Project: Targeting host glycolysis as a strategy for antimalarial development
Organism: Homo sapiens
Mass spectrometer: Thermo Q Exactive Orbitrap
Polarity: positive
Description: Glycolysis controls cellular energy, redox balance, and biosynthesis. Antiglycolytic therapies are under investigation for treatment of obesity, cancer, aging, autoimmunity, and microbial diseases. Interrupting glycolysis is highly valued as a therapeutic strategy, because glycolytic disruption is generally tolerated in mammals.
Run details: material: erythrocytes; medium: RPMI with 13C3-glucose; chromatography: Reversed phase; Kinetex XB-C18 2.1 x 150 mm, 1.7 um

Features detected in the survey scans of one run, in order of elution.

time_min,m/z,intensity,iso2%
1.05,238.902,1.2e5,-
1.05,780.804,1.2e5,-
1.05,526.827,1.0e5,-
1.05,206.955,9.7e4,-
1.07,524.829,3.4e5,-
1.07,576.842,3.2e5,-
1.07,660.804,3.1e5,-
1.07,592.816,2.8e5,-
1.07,472.816,2.7e5,-
1.07,336.843,2.6e5,-
1.07,644.830,2.5e5,-
1.07,676.778,2.4e5,-
1.07,728.791,2.2e5,-
1.07,608.790,2.2e5,-
1.07,560.868,2.2e5,-
1.07,540.804,2.1e5,-
1.07,744.765,2.0e5,-
1.07,111.040,1.8e5,-
1.07,458.839,1.8e5,-
1.07,712.817,1.8e5,-
1.07,152.947,1.6e5,-
1.07,796.778,1.5e5,-
1.07,812.752,1.4e5,-
1.07,358.903,1.3e5,-
1.07,760.739,1.3e5,-
1.07,135.003,1.2e5,-
1.07,404.829,1.2e5,-
1.07,510.852,1.1e5,-
1.07,624.765,1.1e5,-
1.07,390.851,1.0e5,-
1.08,156.042,3.5e5,-
1.08,191.077,3.0e5,-
1.08,692.752,1.4e5,-
1.08,122.929,1.2e5,-
1.08,828.726,1.2e5,-
1.08,474.814,1.0e5,-
1.09,430.914,3.5e5,-
1.09,102.999,1.7e5,-
1.10,153.100,3.1e5,-
1.10,329.010,2.8e5,-
1.10,886.760,2.3e5,-
1.10,223.025,2.1e5,-
1.10,498.901,1.9e5,-
1.10,166.951,1.8e5,-
1.10,820.771,1.5e5,-
1.10,138.032,1.5e5,-
1.10,774.745,1.3e5,-
1.10,668.823,1.3e5,-
1.10,188.052,1.3e5,-
1.10,672.765,1.2e5,-
1.10,480.959,1.1e5,-
1.10,137.069,9.6e4,-
1.10,261.022,9.1e4,-
1.10,245.115,8.6e4,-
1.11,746.693,3.5e5,-
1.11,882.667,3.4e5,-
1.11,108.949,3.0e5,-
1.11,237.146,2.9e5,-
1.11,344.984,2.8e5,-
1.11,253.120,2.8e5,-
1.11,678.706,2.8e5,-
1.11,650.849,2.8e5,-
1.11,802.799,2.7e5,-
1.11,278.869,2.7e5,-
1.11,528.755,2.5e5,-
1.11,816.678,2.3e5,-
1.11,126.921,2.3e5,-
1.11,387.006,2.2e5,-
1.11,294.939,2.2e5,-
1.11,596.743,2.2e5,-
1.11,176.936,2.1e5,-
1.11,294.843,2.1e5,-
1.11,371.032,1.9e5,-
1.11,884.666,1.7e5,-
1.11,458.770,1.7e5,-
1.11,870.786,1.6e5,-
1.11,756.726,1.6e5,-
1.11,171.053,1.6e5,-
1.11,786.826,1.5e5,-
1.11,185.042,1.5e5,-
1.11,374.808,1.5e5,-
1.11,706.758,1.4e5,-
1.11,748.738,1.4e5,-
1.11,824.713,1.3e5,-
1.11,360.957,1.2e5,-
1.11,430.817,1.1e5,-
1.11,201.089,1.1e5,-
1.11,181.083,1.0e5,-
1.11,816.724,9.9e4,-
1.11,284.137,9.8e4,-
1.12,245.079,3.4e5,-
1.12,216.015,3.4e5,-
1.12,178.059,2.4e5,-
1.12,249.052,2.4e5,-
1.12,231.988,1.9e5,-
1.12,187.073,1.9e5,-
1.12,200.041,1.8e5,-
1.12,106.027,1.8e5,-
1.12,246.181,1.8e5,-
1.12,150.977,1.5e5,-
1.12,167.079,1.5e5,-
1.12,79.990,1.2e5,-
1.12,429.240,1.1e5,-
1.12,181.095,1.1e5,-
1.12,183.074,1.0e5,-
1.12,195.099,8.5e4,-
1.13,220.106,3.1e5,-
1.13,122.072,2.0e5,-
1.13,152.022,1.8e5,-
1.14,555.115,3.6e5,-
1.14,130.098,1.9e5,-
1.15,242.099,3.4e5,-
1.15,734.276,3.2e5,-
1.15,158.092,2.8e5,-
1.15,182.985,2.5e5,-
1.16,155.043,2.9e5,-
1.16,123.117,2.9e5,-
1.16,454.162,2.5e5,-
1.17,535.119,3.4e5,-
1.17,131.047,2.7e5,-
1.18,229.062,3.6e5,-
1.18,112.062,3.5e5,-
1.18,151.048,3.3e5,-
1.18,73.066,3.1e5,-
1.18,127.112,2.9e5,-
1.18,152.032,2.4e5,-
1.18,125.096,1.8e5,-
1.19,173.129,3.5e5,-
1.19,87.092,3.1e5,-
1.19,145.097,3.1e5,-
1.19,145.134,2.1e5,-
1.23,443.195,2.1e5,-
1.26,74.097,3.4e5,-
1.26,268.069,2.4e5,-
1.26,180.020,2.1e5,-
1.27,277.105,2.1e5,-
1.27,395.016,2.0e5,-
1.28,454.273,2.7e5,-
1.28,239.553,2.4e5,-
1.28,269.126,1.9e5,-
1.29,227.034,1.9e5,-
1.29,203.223,1.7e5,-
1.30,245.136,2.2e5,-
1.30,388.015,2.1e5,-
1.30,228.539,2.0e5,-
1.32,165.003,2.7e5,-
1.32,240.180,2.1e5,-
1.32,159.092,2.0e5,-
1.33,254.096,2.4e5,-
1.33,178.971,2.2e5,-
1.33,149.954,1.8e5,-
1.34,65.002,3.0e5,-
1.34,147.487,2.0e5,-
1.35,279.902,3.4e5,-
1.35,207.969,2.1e5,-
1.35,165.938,2.0e5,-
1.35,431.073,1.9e5,-
1.36,210.972,2.4e5,-
1.36,185.497,1.6e5,-
1.37,262.952,2.4e5,-
1.38,225.951,2.2e5,-
1.38,191.066,1.9e5,-
1.38,176.970,1.8e5,-
1.39,166.967,3.5e5,-
1.39,218.957,3.3e5,-
1.39,233.078,2.1e5,-
1.39,211.961,1.6e5,-
1.40,241.991,3.6e5,-
1.40,263.954,3.6e5,-
1.40,261.979,3.2e5,-
1.40,243.972,2.1e5,-
1.40,152.491,2.1e5,-
1.42,299.962,3.1e5,-
1.42,327.882,2.8e5,-
1.43,116.909,3.6e5,-
1.43,256.953,2.4e5,-
1.43,153.495,1.5e5,-
1.43,223.953,1.4e5,-
1.44,179.954,2.9e5,-
1.44,155.955,1.8e5,-
1.44,271.983,1.6e5,-
1.44,166.946,1.2e5,-
1.45,406.005,3.0e5,-
1.45,177.949,2.9e5,-
1.45,135.928,2.9e5,-
1.45,327.991,2.7e5,-
1.46,214.970,2.7e5,-
1.46,214.950,2.6e5,-
1.46,157.045,2.1e5,-
1.48,356.885,3.1e5,-
1.49,340.871,3.0e5,-
1.49,291.929,2.8e5,-
1.49,274.974,1.2e5,-
1.51,275.915,1.1e5,-
1.51,191.164,7.2e4,-
1.52,353.929,2.2e5,-
1.52,292.959,1.5e5,-
1.53,302.960,3.0e5,-
1.53,79.050,2.4e5,-
1.54,301.141,2.9e5,-
1.55,205.086,2.5e5,-
1.55,238.092,8.9e4,-
1.56,204.000,3.5e5,-
1.56,152.074,2.5e5,-
1.56,221.948,2.2e5,-
1.57,205.097,2.9e5,-
1.57,253.990,1.0e5,-
1.58,98.513,3.1e5,-
1.58,213.959,3.0e5,-
1.58,111.056,2.5e5,-
1.58,239.975,1.8e5,-
1.59,198.957,2.4e5,-
1.59,119.004,8.7e4,-
1.60,236.975,3.7e5,-
1.60,87.101,2.2e5,-
1.60,127.494,1.9e5,-
1.61,247.920,4.8e4,-
1.62,163.940,3.2e5,-
1.62,176.951,8.8e4,-
1.62,176.975,7.7e4,-
1.62,175.108,5.0e4,-
1.63,221.973,3.6e5,-
1.63,118.123,1.9e5,-
1.63,258.886,1.8e5,-
1.63,147.076,1.5e5,-
1.63,303.883,1.4e5,-
1.63,128.933,8.8e4,-
1.63,127.039,7.7e4,-
1.63,419.315,7.6e4,-
1.63,159.962,7.3e4,-
1.63,178.090,5.8e4,-
1.64,98.962,2.4e5,-
1.64,122.060,2.2e5,-
1.64,147.044,2.1e5,-
1.64,117.006,2.0e5,-
1.64,128.971,8.2e4,-
1.64,349.054,7.9e4,-
1.65,118.006,2.4e5,-
1.65,211.170,5.6e4,-
1.66,108.001,3.5e5,-
1.66,157.515,2.6e5,-
1.66,110.020,2.3e5,-
1.66,350.101,1.8e5,-
1.66,223.968,1.5e5,-
1.67,354.096,2.1e5,-
1.67,153.956,1.8e5,-
1.67,210.116,1.2e5,-
1.67,223.064,7.1e4,-
1.67,158.958,5.7e4,-
1.68,191.049,2.4e5,-
1.68,76.022,1.9e5,-
1.68,163.133,1.8e5,-
1.69,361.002,3.0e5,-
1.69,668.086,2.5e5,-
1.69,364.011,2.4e5,-
1.69,173.523,2.4e5,-
1.69,362.010,2.0e5,-
1.69,78.934,1.7e5,-
1.69,340.081,1.7e5,-
1.69,424.052,1.4e5,-
1.69,78.981,1.3e5,-
1.69,114.966,6.9e4,-
1.69,248.148,6.0e4,-
1.69,119.090,5.8e4,-
1.70,346.038,2.6e5,-
1.70,122.060,2.3e5,-
1.70,78.998,2.2e5,-
1.70,291.065,2.2e5,-
1.70,324.402,2.2e5,-
1.70,77.022,2.0e5,-
1.70,79.047,2.0e5,-
1.70,211.962,1.7e5,-
1.70,245.059,1.6e5,-
1.70,142.032,1.4e5,-
1.70,324.412,8.5e4,-
1.70,124.517,7.4e4,-
1.71,205.987,3.5e5,-
1.71,451.034,3.3e5,-
1.71,162.022,2.9e5,-
1.71,207.967,2.9e5,-
1.71,187.985,2.9e5,-
1.71,165.938,2.8e5,-
1.71,346.047,2.6e5,-
1.71,133.966,2.1e5,-
1.71,207.000,1.8e5,-
1.71,76.999,1.8e5,-
1.71,546.189,8.1e4,-
1.71,219.018,8.1e4,-
1.71,160.097,7.7e4,-
1.71,114.074,6.2e4,-
1.71,121.069,5.7e4,-
1.72,236.992,3.2e5,-
1.72,119.018,2.3e5,-
1.72,94.516,1.7e5,-
1.72,151.977,1.6e5,-
1.72,166.946,1.4e5,-
1.72,224.973,1.2e5,-
1.72,177.975,6.7e4,-
1.72,377.263,5.3e4,-
1.72,144.081,5.2e4,-
1.74,275.008,3.2e5,-
1.74,251.993,2.1e5,-
1.74,229.012,1.9e5,-
1.74,231.986,1.7e5,-
1.74,103.521,1.7e5,-
1.74,121.029,1.7e5,-
1.74,189.956,1.7e5,-
1.74,185.985,1.6e5,-
1.74,255.989,1.4e5,-
1.74,277.061,1.4e5,-
1.74,205.970,7.8e4,-
1.74,133.948,6.3e4,-
1.74,315.006,5.7e4,-
1.74,137.071,5.3e4,-
1.74,173.081,4.8e4,-
1.75,174.992,3.6e5,-
1.75,241.155,2.0e5,-
1.75,202.988,2.0e5,-
1.75,170.012,1.3e5,-
1.75,152.002,1.2e5,-
1.75,135.928,1.2e5,-
1.75,146.118,1.1e5,-
1.75,190.964,6.9e4,-
1.75,183.949,5.0e4,-
1.76,109.001,1.4e5,-
1.76,128.933,1.2e5,-
1.76,134.979,9.6e4,-
1.76,176.951,6.0e4,-
1.76,139.087,5.7e4,-
1.76,223.989,5.0e4,-
1.77,124.076,6.0e4,-
1.77,200.952,4.4e4,-
1.79,146.996,9.9e4,-
1.79,229.155,9.1e4,-
1.79,169.097,8.7e4,-
1.80,108.001,2.0e5,-
1.80,307.083,1.1e5,-
1.80,119.004,9.6e4,-
1.80,151.076,5.8e4,-
1.82,130.123,8.0e4,-
1.83,664.116,1.6e5,-
1.83,470.144,1.2e5,-
1.83,266.233,8.1e4,-
1.83,146.044,7.7e4,-
1.83,171.113,4.5e4,-
1.83,121.069,4.1e4,-
1.84,332.562,2.1e5,-
1.84,72.938,1.4e5,-
1.85,117.006,1.2e5,-
1.85,165.983,1.1e5,-
1.85,340.871,9.7e4,-
1.85,217.003,9.3e4,-
1.85,156.102,7.8e4,-
1.86,303.953,7.3e4,-
1.86,75.058,6.7e4,-
1.87,90.508,3.0e5,-
1.87,213.185,7.6e4,-
1.87,165.091,7.1e4,-
1.87,143.070,5.2e4,-
1.88,108.001,1.7e5,-
1.88,91.505,1.5e5,-
1.88,132.115,8.9e4,-
1.88,116.002,6.9e4,-
1.88,120.024,4.5e4,-
1.90,120.528,3.1e5,-
1.90,81.020,2.8e5,-
1.90,128.082,8.9e4,-
1.91,215.126,8.4e4,-
1.91,158.003,7.6e4,-
1.93,185.092,8.8e4,-
1.94,215.912,9.1e4,-
1.94,120.981,8.3e4,-
1.94,363.253,8.2e4,-
1.94,253.990,7.9e4,-
1.94,153.055,7.3e4,-
1.94,129.055,6.4e4,-
1.94,167.082,5.6e4,-
1.95,251.070,2.9e5,-
1.95,349.074,9.6e4,-
1.95,145.069,9.4e4,-
1.95,102.128,6.1e4,-
1.96,145.930,6.8e4,-
1.96,225.912,6.5e4,-
1.97,100.015,3.6e5,-
1.97,172.952,8.5e4,-
1.97,109.077,6.9e4,-
1.97,156.102,6.2e4,-
1.98,87.005,8.5e4,-
1.98,110.105,6.6e4,-
1.98,189.127,6.2e4,-
1.99,177.949,7.8e4,-
1.99,196.952,6.1e4,-
2.00,232.980,1.1e5,-
2.00,76.999,9.1e4,-
2.00,99.092,8.7e4,-
2.00,303.058,8.6e4,-
2.00,104.043,8.5e4,-
2.00,155.070,8.0e4,-
2.00,139.087,6.0e4,-
2.01,143.070,6.2e4,-
